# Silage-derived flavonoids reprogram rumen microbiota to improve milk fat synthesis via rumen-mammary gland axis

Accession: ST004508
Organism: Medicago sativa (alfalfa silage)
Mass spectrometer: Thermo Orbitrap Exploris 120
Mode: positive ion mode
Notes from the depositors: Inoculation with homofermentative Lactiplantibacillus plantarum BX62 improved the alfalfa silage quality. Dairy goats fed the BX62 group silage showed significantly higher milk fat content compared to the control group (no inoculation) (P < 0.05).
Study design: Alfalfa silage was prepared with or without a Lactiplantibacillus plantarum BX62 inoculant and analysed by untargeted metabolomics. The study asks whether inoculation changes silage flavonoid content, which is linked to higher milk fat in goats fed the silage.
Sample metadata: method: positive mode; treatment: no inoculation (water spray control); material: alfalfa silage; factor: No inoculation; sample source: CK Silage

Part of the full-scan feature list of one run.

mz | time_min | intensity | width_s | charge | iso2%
464.2771 | 4.67 | 2.2e6 | 3 | - | -
818.6195 | 4.67 | 1.3e6 | 3 | 1 | -
701.3507 | 4.67 | 6.4e6 | 5 | - | -
349.2734 | 4.67 | 5.9e6 | 5 | - | -
352.2844 | 4.67 | 5.9e6 | 3 | 1 | -
261.2210 | 4.67 | 3.5e6 | 3 | 1 | -
314.2685 | 4.67 | 3.5e6 | 3 | 1 | -
581.4571 | 4.67 | 3.4e6 | 2 | 1 | -
345.1826 | 4.67 | 2.5e6 | 3 | - | -
394.2946 | 4.67 | 2.2e6 | 4 | 1 | -
430.3162 | 4.67 | 2.1e6 | 4 | 1 | -
370.2948 | 4.67 | 1.9e6 | 5 | - | -
258.2425 | 4.67 | 1.8e6 | 3 | - | -
489.3191 | 4.67 | 1.3e6 | 5 | - | -
665.3891 | 4.67 | 1.3e6 | 5 | 1 | -
373.2741 | 4.67 | 1.3e6 | 5 | - | -
386.3265 | 4.68 | 6.3e6 | 5 | 1 | -
375.2507 | 4.68 | 2.9e6 | 3 | 1 | -
289.2160 | 4.68 | 2.7e6 | 4 | 1 | 56
283.2267 | 4.68 | 2.5e6 | 4 | - | -
361.2733 | 4.68 | 1.9e6 | 6 | - | -
335.1980 | 4.68 | 1.6e6 | 3 | - | -
411.3101 | 4.68 | 1.6e6 | 11 | - | -
457.3313 | 4.69 | 7.3e6 | 5 | 1 | -
639.2451 | 4.69 | 6.3e6 | 2 | 1 | -
299.2579 | 4.69 | 5.9e6 | 3 | 1 | -
241.1796 | 4.69 | 5.7e6 | 4 | 1 | -
677.4809 | 4.69 | 5.3e6 | 3 | 1 | -
201.1484 | 4.69 | 2.7e6 | 4 | - | -
403.2457 | 4.69 | 2.0e6 | 6 | - | -
615.4044 | 4.69 | 1.5e6 | 20 | 1 | -
485.3245 | 4.69 | 1.2e6 | 9 | - | -
672.5254 | 4.69 | 8.0e6 | 3 | 1 | 9
367.2630 | 4.69 | 6.6e6 | 3 | 1 | -
298.2738 | 4.69 | 6.2e6 | 4 | 1 | -
503.3366 | 4.69 | 5.8e6 | 5 | 1 | -
655.4986 | 4.69 | 5.1e6 | 3 | 1 | -
349.2523 | 4.69 | 3.5e6 | 3 | 1 | -
392.3156 | 4.69 | 3.4e6 | 6 | 1 | -
245.2261 | 4.69 | 3.4e6 | 3 | 1 | -
377.3047 | 4.69 | 3.0e6 | 3 | - | -
679.3688 | 4.69 | 2.7e6 | 5 | 1 | -
349.2370 | 4.69 | 2.4e6 | 4 | - | -
454.3530 | 4.69 | 2.3e6 | 3 | - | -
491.3731 | 4.69 | 2.1e6 | 4 | 1 | -
398.2900 | 4.69 | 2.1e6 | 7 | 1 | -
828.4376 | 4.69 | 1.9e6 | 6 | - | -
439.3214 | 4.69 | 1.8e6 | 7 | - | -
433.2930 | 4.69 | 1.6e6 | 6 | - | -
320.2558 | 4.69 | 1.5e6 | 4 | - | -
355.2840 | 4.69 | 1.5e6 | 5 | - | -
478.2933 | 4.69 | 1.2e6 | 5 | - | -
410.3264 | 4.70 | 4.8e6 | 3 | 1 | -
280.2632 | 4.70 | 4.7e6 | 4 | 1 | -
833.3914 | 4.70 | 2.3e6 | 6 | 1 | -
468.2959 | 4.70 | 1.6e6 | 3 | 1 | -
343.2841 | 4.71 | 8.6e6 | 4 | 1 | -
339.2890 | 4.71 | 3.4e6 | 5 | - | -
774.5933 | 4.71 | 3.3e6 | 3 | 1 | -
400.3419 | 4.71 | 2.2e6 | 5 | 1 | -
417.2990 | 4.71 | 1.6e6 | 8 | - | -
356.2217 | 4.71 | 1.3e6 | 3 | - | -
757.5659 | 4.72 | 2.0e6 | 3 | 1 | -
779.5497 | 4.72 | 1.8e6 | 3 | 1 | -
388.3420 | 4.72 | 1.6e6 | 4 | - | -
629.2371 | 4.72 | 4.8e6 | 3 | 1 | -
287.2216 | 4.72 | 3.9e6 | 3 | 1 | -
372.3106 | 4.72 | 2.5e6 | 3 | 1 | -
354.2631 | 4.72 | 2.0e6 | 3 | - | -
606.2470 | 4.72 | 1.3e6 | 6 | - | -
85.0758 | 4.73 | 7.9e6 | 3 | - | -
344.2780 | 4.73 | 3.9e6 | 3 | 1 | -
639.2815 | 4.73 | 2.9e6 | 3 | 1 | -
309.2040 | 4.73 | 2.5e6 | 3 | - | -
876.6623 | 4.73 | 1.3e6 | 3 | - | -
639.3179 | 4.74 | 4.5e6 | 3 | 1 | -
408.3103 | 4.74 | 3.4e6 | 5 | 1 | -
394.3065 | 4.74 | 2.6e6 | 3 | - | -
595.2552 | 4.74 | 7.8e6 | 3 | 1 | 10
610.2700 | 4.75 | 5.2e6 | 7 | 1 | -
393.2785 | 4.75 | 1.0e7 | 3 | 1 | -
375.2679 | 4.75 | 1.0e7 | 3 | 1 | -
730.5679 | 4.75 | 7.9e6 | 3 | 1 | -
713.5407 | 4.75 | 5.7e6 | 3 | 1 | -
344.2557 | 4.75 | 5.3e6 | 3 | 1 | -
735.5230 | 4.75 | 4.7e6 | 3 | 1 | -
388.3055 | 4.75 | 4.3e6 | 5 | - | -
437.2661 | 4.75 | 3.0e6 | 3 | 1 | -
432.3098 | 4.75 | 2.8e6 | 6 | 1 | -
76.0392 | 4.75 | 2.1e6 | 4 | - | -
599.4099 | 4.75 | 2.0e6 | 11 | - | -
398.2324 | 4.75 | 1.9e6 | 2 | - | -
397.2735 | 4.75 | 1.7e6 | 6 | - | -
392.2708 | 4.75 | 1.4e6 | 3 | - | -
460.3430 | 4.75 | 1.3e6 | 4 | - | -
386.2322 | 4.76 | 5.1e6 | 3 | 1 | -
459.3829 | 4.76 | 1.5e6 | 3 | - | -
311.2581 | 4.76 | 1.4e6 | 4 | - | -
815.6075 | 4.77 | 1.9e6 | 3 | 1 | -
607.2035 | 4.77 | 1.7e6 | 3 | - | -
383.3303 | 4.77 | 1.3e6 | 3 | - | -
832.6348 | 4.77 | 4.1e6 | 3 | 1 | -
74.0599 | 4.77 | 2.9e6 | 2 | - | -
837.5898 | 4.77 | 2.0e6 | 3 | 1 | -
348.2892 | 4.77 | 1.3e6 | 3 | - | -
259.2053 | 4.78 | 9.2e6 | 3 | 1 | -
228.2319 | 4.78 | 7.7e6 | 3 | - | -
653.2961 | 4.78 | 6.2e6 | 3 | 1 | 10
420.2742 | 4.78 | 5.4e6 | 3 | 1 | -
551.2650 | 4.78 | 4.8e6 | 3 | 1 | -
625.2653 | 4.78 | 3.6e6 | 4 | 1 | -
249.1846 | 4.78 | 3.5e6 | 3 | 1 | -
444.3109 | 4.78 | 2.9e6 | 3 | 1 | -
103.0864 | 4.78 | 2.5e6 | 4 | - | -
398.3261 | 4.78 | 2.2e6 | 4 | 1 | -
436.3058 | 4.78 | 2.0e6 | 6 | - | -
201.1637 | 4.78 | 1.9e6 | 3 | - | -
209.1534 | 4.78 | 1.8e6 | 4 | - | -
203.1428 | 4.78 | 1.7e6 | 3 | - | -
380.3148 | 4.78 | 1.5e6 | 3 | - | -
934.7018 | 4.78 | 1.4e6 | 3 | 1 | -
419.3146 | 4.78 | 1.3e6 | 9 | - | -
419.2950 | 4.78 | 1.3e6 | 9 | - | -
303.2318 | 4.78 | 1.0e7 | 3 | 1 | 36
663.4592 | 4.78 | 6.5e6 | 2 | 1 | 14
359.1978 | 4.78 | 6.5e6 | 3 | 1 | -
257.1896 | 4.78 | 5.3e6 | 3 | 1 | -
368.3160 | 4.78 | 5.0e6 | 4 | 1 | -
627.4984 | 4.78 | 4.2e6 | 2 | 1 | 14
241.1946 | 4.78 | 2.4e6 | 4 | 1 | -
361.2137 | 4.78 | 2.3e6 | 3 | - | -
255.1951 | 4.78 | 1.9e6 | 3 | - | -
367.2627 | 4.78 | 1.9e6 | 4 | - | -
287.2363 | 4.78 | 1.6e6 | 3 | - | -
330.3000 | 4.79 | 6.5e6 | 3 | 1 | -
172.1330 | 4.79 | 5.6e6 | 5 | 1 | -
334.3098 | 4.79 | 2.1e6 | 3 | - | -
263.2005 | 4.79 | 2.1e6 | 3 | - | -
318.2426 | 4.79 | 1.9e6 | 5 | - | -
435.3093 | 4.79 | 1.6e6 | 6 | - | -
452.3371 | 4.79 | 1.5e6 | 3 | - | -
438.2848 | 4.79 | 1.2e6 | 3 | - | -
336.2530 | 4.80 | 9.2e6 | 6 | 1 | -
278.2477 | 4.80 | 5.0e6 | 3 | 1 | -
310.2735 | 4.80 | 1.8e6 | 3 | - | -
441.3370 | 4.80 | 4.2e6 | 4 | 1 | -
409.2943 | 4.80 | 2.5e6 | 3 | - | -
597.4869 | 4.80 | 2.0e6 | 3 | 1 | -
391.2830 | 4.80 | 1.5e6 | 5 | - | -
454.3530 | 4.80 | 1.4e6 | 6 | - | -
369.2995 | 4.80 | 1.4e6 | 3 | - | -
788.6092 | 4.81 | 7.5e6 | 3 | 1 | 12
291.2317 | 4.81 | 4.7e6 | 8 | 1 | -
771.5824 | 4.81 | 4.2e6 | 3 | 1 | 12
793.5644 | 4.81 | 3.6e6 | 3 | 1 | -
439.3572 | 4.81 | 3.0e6 | 3 | 1 | -
74.0599 | 4.81 | 2.1e6 | 2 | - | -
1051.5078 | 4.81 | 1.5e6 | 9 | 1 | -
354.3000 | 4.82 | 3.6e6 | 5 | 1 | -
485.3626 | 4.82 | 1.8e6 | 5 | - | -
468.3886 | 4.82 | 1.5e6 | 3 | 1 | -
379.2841 | 4.82 | 6.9e6 | 3 | 1 | -
599.4457 | 4.82 | 3.6e6 | 7 | 1 | -
410.3264 | 4.82 | 3.1e6 | 3 | - | -
890.6769 | 4.82 | 2.5e6 | 3 | 1 | -
771.5061 | 4.82 | 2.1e6 | 3 | 1 | -
437.3277 | 4.82 | 1.7e6 | 3 | 2 | -
287.0547 | 4.82 | 1.4e6 | 5 | - | -
895.6330 | 4.82 | 1.4e6 | 3 | 1 | -
1029.5258 | 4.83 | 9.8e6 | 7 | 1 | 19
331.0810 | 4.83 | 3.1e6 | 7 | - | -
569.4211 | 4.83 | 2.3e6 | 11 | - | -
578.2762 | 4.83 | 2.2e6 | 3 | 1 | -
352.2843 | 4.83 | 2.0e6 | 4 | - | -
442.2955 | 4.83 | 1.8e6 | 5 | 1 | -
587.4319 | 4.83 | 1.7e6 | 7 | 1 | -
551.4101 | 4.83 | 1.5e6 | 8 | - | -
651.2817 | 4.84 | 4.6e6 | 3 | 1 | -
188.1279 | 4.84 | 1.3e6 | 3 | - | -
412.3427 | 4.84 | 5.6e6 | 3 | 1 | -
411.3261 | 4.84 | 4.2e6 | 5 | 1 | 13
394.3313 | 4.84 | 3.3e6 | 3 | 1 | -
627.4232 | 4.84 | 2.2e6 | 9 | 1 | -
429.3186 | 4.84 | 1.8e6 | 3 | - | -
496.3401 | 4.84 | 1.7e6 | 4 | - | -
488.3627 | 4.84 | 1.6e6 | 4 | 2 | -
393.2787 | 4.85 | 3.9e6 | 3 | 1 | -
281.2473 | 4.85 | 2.9e6 | 3 | 1 | -
398.3053 | 4.85 | 2.3e6 | 3 | 1 | -
253.2524 | 4.85 | 1.9e6 | 3 | - | -
323.2219 | 4.85 | 1.5e6 | 3 | - | -
442.3163 | 4.86 | 1.6e6 | 3 | 1 | -
470.3488 | 4.86 | 1.5e6 | 3 | - | -
447.2717 | 4.86 | 1.3e6 | 3 | - | -
433.3311 | 4.86 | 8.5e6 | 3 | 1 | -
449.3258 | 4.86 | 3.3e6 | 3 | 1 | -
473.3241 | 4.86 | 1.9e6 | 3 | 1 | -
632.4434 | 4.86 | 1.6e6 | 4 | 1 | -
556.4215 | 4.86 | 1.5e6 | 6 | 1 | -
325.2736 | 4.87 | 8.6e6 | 3 | 1 | -
667.3124 | 4.87 | 8.2e6 | 3 | 1 | 10
265.2523 | 4.87 | 3.4e6 | 3 | 1 | -
74.0600 | 4.87 | 2.7e6 | 2 | - | -
851.6061 | 4.87 | 2.3e6 | 3 | 1 | -
327.2893 | 4.87 | 2.3e6 | 3 | - | -
385.2925 | 4.87 | 2.0e6 | 3 | - | -
88.0755 | 4.87 | 1.9e6 | 19 | - | -
380.3368 | 4.87 | 1.8e6 | 3 | - | -
592.2911 | 4.87 | 1.7e6 | 2 | - | -
456.3688 | 4.87 | 1.7e6 | 7 | - | -
298.2738 | 4.87 | 1.6e6 | 5 | - | -
548.2424 | 4.87 | 1.3e6 | 3 | - | -
360.3107 | 4.87 | 1.3e6 | 3 | - | -
490.3555 | 4.87 | 1.3e6 | 3 | - | -
550.2088 | 4.87 | 1.3e6 | 3 | - | -
261.2211 | 4.87 | 8.9e6 | 3 | 1 | -
1097.4916 | 4.87 | 6.0e6 | 3 | 1 | 32
846.6509 | 4.87 | 5.4e6 | 3 | 1 | 16
333.2399 | 4.87 | 4.6e6 | 3 | 1 | -
829.6243 | 4.87 | 4.3e6 | 3 | 1 | 15
297.2422 | 4.87 | 3.3e6 | 3 | 1 | -
466.3504 | 4.87 | 3.2e6 | 3 | 2 | -
243.2104 | 4.87 | 2.9e6 | 3 | - | -
581.3126 | 4.87 | 2.9e6 | 4 | 1 | -
370.3321 | 4.87 | 2.3e6 | 4 | - | -
363.3103 | 4.87 | 1.9e6 | 3 | - | -
948.7194 | 4.87 | 1.9e6 | 3 | 1 | -
339.2891 | 4.87 | 1.9e6 | 3 | - | -
356.3155 | 4.87 | 1.6e6 | 3 | - | -
411.3100 | 4.87 | 1.4e6 | 4 | - | -
704.5210 | 4.87 | 1.3e6 | 15 | - | -
726.5074 | 4.87 | 1.3e6 | 9 | 1 | -
400.3056 | 4.88 | 3.4e6 | 3 | 1 | -
381.2997 | 4.88 | 2.5e6 | 3 | - | -
517.3844 | 4.88 | 2.5e6 | 3 | 2 | -
345.2780 | 4.88 | 1.5e6 | 6 | - | -
732.5514 | 4.88 | 1.4e6 | 11 | - | -
931.6918 | 4.88 | 1.3e6 | 3 | 1 | -
537.2494 | 4.89 | 6.6e6 | 3 | 1 | -
363.2892 | 4.89 | 2.4e6 | 5 | - | -
438.3210 | 4.89 | 2.2e6 | 5 | - | -
426.3580 | 4.89 | 2.0e6 | 3 | - | -
469.3677 | 4.89 | 1.6e6 | 3 | - | -
415.2823 | 4.89 | 1.5e6 | 5 | - | -
454.2924 | 4.89 | 1.4e6 | 3 | - | -
730.5367 | 4.89 | 1.3e6 | 12 | 1 | -
342.2997 | 4.89 | 6.8e6 | 3 | 1 | -
383.2598 | 4.89 | 4.1e6 | 4 | 1 | -
313.2736 | 4.89 | 3.2e6 | 3 | - | -
254.2476 | 4.89 | 2.9e6 | 3 | - | -
403.2820 | 4.89 | 2.1e6 | 3 | 1 | -
357.2397 | 4.89 | 2.0e6 | 2 | - | -
424.3422 | 4.89 | 1.8e6 | 2 | - | -
467.3524 | 4.89 | 1.7e6 | 4 | - | -
380.3154 | 4.89 | 1.4e6 | 3 | - | -
570.4585 | 4.89 | 1.3e6 | 4 | - | -
525.8972 | 4.89 | 1.3e6 | 4 | 2 | -
179.1428 | 4.90 | 2.3e6 | 3 | - | -
392.3522 | 4.90 | 2.0e6 | 3 | 1 | -
341.2676 | 4.90 | 1.9e6 | 5 | - | -
397.2948 | 4.90 | 1.7e6 | 3 | - | -
429.3372 | 4.91 | 1.3e6 | 7 | - | -
365.2683 | 4.91 | 5.8e6 | 3 | 1 | 95
615.4400 | 4.91 | 5.3e6 | 11 | 1 | -
340.2842 | 4.91 | 4.7e6 | 4 | 1 | -
646.5407 | 4.91 | 2.2e6 | 2 | 1 | -
383.3155 | 4.91 | 2.1e6 | 3 | - | -
241.1948 | 4.91 | 2.0e6 | 3 | - | -
526.4303 | 4.91 | 1.9e6 | 5 | 1 | -
428.3368 | 4.91 | 1.9e6 | 3 | - | -
363.2508 | 4.91 | 1.9e6 | 3 | - | -
361.2138 | 4.91 | 1.7e6 | 4 | - | -
175.1478 | 4.91 | 1.6e6 | 7 | - | -
365.3047 | 4.91 | 1.4e6 | 4 | - | -
667.4917 | 4.91 | 1.4e6 | 3 | - | -
265.2159 | 4.91 | 1.4e6 | 3 | - | -
85.0758 | 4.92 | 7.3e6 | 2 | - | -
595.2911 | 4.92 | 4.4e6 | 3 | 1 | -
647.5723 | 4.92 | 3.6e6 | 2 | 1 | -
346.2711 | 4.92 | 3.1e6 | 2 | - | -
568.4228 | 4.92 | 3.0e6 | 10 | - | -
74.0599 | 4.92 | 2.6e6 | 2 | - | -
319.2992 | 4.92 | 1.7e6 | 3 | - | -
609.2185 | 4.92 | 1.7e6 | 6 | - | -
909.6485 | 4.92 | 1.6e6 | 3 | 1 | -
433.2924 | 4.92 | 1.6e6 | 4 | - | -
228.1955 | 4.93 | 4.2e6 | 3 | - | -
103.0864 | 4.93 | 3.5e6 | 2 | - | -
904.6923 | 4.93 | 3.3e6 | 3 | 1 | -
370.2947 | 4.93 | 3.0e6 | 3 | 1 | -
338.2683 | 4.93 | 3.0e6 | 7 | 1 | -
503.8838 | 4.93 | 1.9e6 | 3 | 2 | -
70.5878 | 4.93 | 1.8e6 | 2 | - | -
669.2903 | 4.93 | 1.8e6 | 3 | 1 | -
412.3783 | 4.93 | 1.7e6 | 3 | 1 | -
354.3382 | 4.93 | 1.4e6 | 3 | - | -
607.2550 | 4.93 | 9.5e6 | 3 | 1 | -
495.3698 | 4.93 | 3.5e6 | 3 | 2 | -
444.3365 | 4.93 | 2.7e6 | 3 | 2 | -
887.6660 | 4.93 | 2.5e6 | 3 | 1 | 19
446.3473 | 4.93 | 1.7e6 | 3 | - | -
554.9179 | 4.93 | 1.7e6 | 3 | 2 | -
1006.7606 | 4.93 | 1.3e6 | 3 | 1 | -
425.2872 | 4.94 | 6.2e6 | 2 | 1 | -
420.3317 | 4.94 | 5.3e6 | 2 | 1 | -
403.3053 | 4.94 | 4.2e6 | 3 | 1 | -
70.5880 | 4.94 | 3.1e6 | 2 | - | -
446.3264 | 4.94 | 2.9e6 | 4 | 1 | -
546.4034 | 4.94 | 2.8e6 | 3 | 2 | -
448.3638 | 4.94 | 2.2e6 | 3 | - | -
392.3149 | 4.94 | 2.1e6 | 3 | 1 | -
88.1119 | 4.94 | 2.0e6 | 45 | - | -
286.2737 | 4.94 | 1.7e6 | 3 | - | -
648.4757 | 4.94 | 1.4e6 | 4 | - | -
552.2684 | 4.94 | 7.5e6 | 7 | 1 | -
567.4207 | 4.94 | 5.9e6 | 6 | - | -
171.1377 | 4.94 | 3.0e6 | 3 | - | -
102.1275 | 4.94 | 2.5e6 | 40 | - | -
482.4042 | 4.94 | 2.0e6 | 4 | 1 | -
421.2718 | 4.94 | 1.6e6 | 3 | - | -
541.4031 | 4.94 | 1.4e6 | 5 | - | -
487.3602 | 4.94 | 1.3e6 | 5 | - | -
694.5110 | 4.94 | 1.3e6 | 3 | 1 | -
384.3469 | 4.95 | 9.4e6 | 5 | 1 | -
565.4040 | 4.95 | 3.8e6 | 10 | 1 | -
602.5143 | 4.95 | 3.6e6 | 2 | 1 | -
74.0599 | 4.95 | 2.4e6 | 1 | - | -
597.4329 | 4.95 | 2.3e6 | 5 | 2 | -
459.3465 | 4.95 | 2.1e6 | 5 | - | -
100.0755 | 4.95 | 2.1e6 | 21 | - | -
425.3413 | 4.95 | 2.0e6 | 5 | - | -
545.4209 | 4.95 | 1.4e6 | 3 | - | -
419.2559 | 4.95 | 1.3e6 | 3 | - | -
114.0911 | 4.95 | 1.3e6 | 2 | - | -
441.3364 | 4.96 | 7.4e6 | 3 | 1 | -
547.4351 | 4.96 | 4.1e6 | 3 | 1 | -
141.1021 | 4.96 | 3.2e6 | 20 | - | -
682.5611 | 4.96 | 1.9e6 | 2 | 1 | -
415.2994 | 4.96 | 1.7e6 | 2 | - | -
427.3571 | 4.96 | 2.9e6 | 4 | 1 | -
198.1850 | 4.96 | 1.7e6 | 3 | - | -
74.0963 | 4.96 | 1.3e6 | 27 | - | -
524.3917 | 4.97 | 4.2e6 | 3 | 2 | -
438.3786 | 4.97 | 2.5e6 | 5 | 1 | -
392.3521 | 4.97 | 2.1e6 | 3 | 1 | -
945.7075 | 4.97 | 2.0e6 | 4 | 1 | -
246.2294 | 4.97 | 1.9e6 | 4 | - | -
650.4834 | 4.97 | 1.9e6 | 3 | 1 | -
583.9386 | 4.97 | 1.8e6 | 3 | 2 | -
370.3313 | 4.97 | 6.4e6 | 3 | 1 | -
342.2999 | 4.97 | 4.3e6 | 3 | 1 | -
575.4262 | 4.97 | 3.3e6 | 3 | 2 | -
443.3341 | 4.97 | 2.6e6 | 4 | - | -
962.7349 | 4.97 | 2.4e6 | 3 | 1 | 39
532.9053 | 4.97 | 2.1e6 | 3 | 2 | -
606.4577 | 4.97 | 1.9e6 | 3 | 1 | -
421.3517 | 4.97 | 1.8e6 | 3 | 1 | -
626.4586 | 4.97 | 1.6e6 | 3 | 2 | -
481.8705 | 4.97 | 1.4e6 | 3 | - | -
419.3517 | 4.97 | 1.4e6 | 3 | - | -
871.5727 | 4.98 | 7.4e6 | 11 | 1 | 20
366.2997 | 4.98 | 6.0e6 | 6 | 1 | -
103.0864 | 4.98 | 3.1e6 | 3 | - | -
473.8589 | 4.98 | 2.2e6 | 3 | - | -
445.3680 | 4.98 | 1.9e6 | 4 | - | -
128.1432 | 4.98 | 1.7e6 | 39 | - | -
442.2956 | 4.98 | 1.6e6 | 3 | 1 | -
435.3466 | 4.98 | 1.6e6 | 5 | 1 | -
349.2730 | 4.99 | 1.1e7 | 2 | 1 | -
245.2261 | 4.99 | 9.8e6 | 5 | - | -
452.3363 | 4.99 | 5.5e6 | 3 | 1 | -
395.3155 | 4.99 | 5.1e6 | 3 | 1 | -
575.5037 | 4.99 | 3.9e6 | 10 | - | -
321.2785 | 4.99 | 3.6e6 | 2 | - | -
606.5441 | 4.99 | 3.3e6 | 2 | 1 | -
298.2738 | 4.99 | 3.1e6 | 3 | - | -
709.4787 | 4.99 | 2.8e6 | 14 | 1 | -
573.4882 | 4.99 | 2.7e6 | 10 | 1 | -
482.3296 | 4.99 | 2.7e6 | 2 | - | -
315.2526 | 4.99 | 2.5e6 | 3 | - | -
312.2892 | 4.99 | 2.3e6 | 3 | - | -
377.3049 | 4.99 | 1.9e6 | 3 | - | -
817.5113 | 4.99 | 1.4e6 | 7 | 1 | -
384.3105 | 4.99 | 1.3e6 | 5 | - | -
728.5215 | 4.99 | 1.3e6 | 13 | - | -
411.3103 | 4.99 | 3.8e6 | 2 | 1 | -
443.3516 | 4.99 | 3.7e6 | 2 | 1 | -
345.2784 | 4.99 | 2.2e6 | 3 | - | -
377.3258 | 4.99 | 2.2e6 | 3 | - | -
649.3004 | 4.99 | 2.1e6 | 2 | - | -
399.3083 | 4.99 | 2.0e6 | 3 | - | -
394.3520 | 4.99 | 2.0e6 | 3 | - | -
711.4947 | 4.99 | 1.9e6 | 12 | - | -
577.5184 | 4.99 | 1.8e6 | 3 | - | -
571.4365 | 4.99 | 1.6e6 | 3 | - | -
685.4803 | 4.99 | 1.5e6 | 13 | - | -
393.2770 | 4.99 | 1.4e6 | 4 | - | -
412.3418 | 4.99 | 1.3e6 | 2 | - | -
609.4494 | 5.00 | 7.1e6 | 2 | 1 | -
489.3564 | 5.00 | 3.9e6 | 2 | - | -
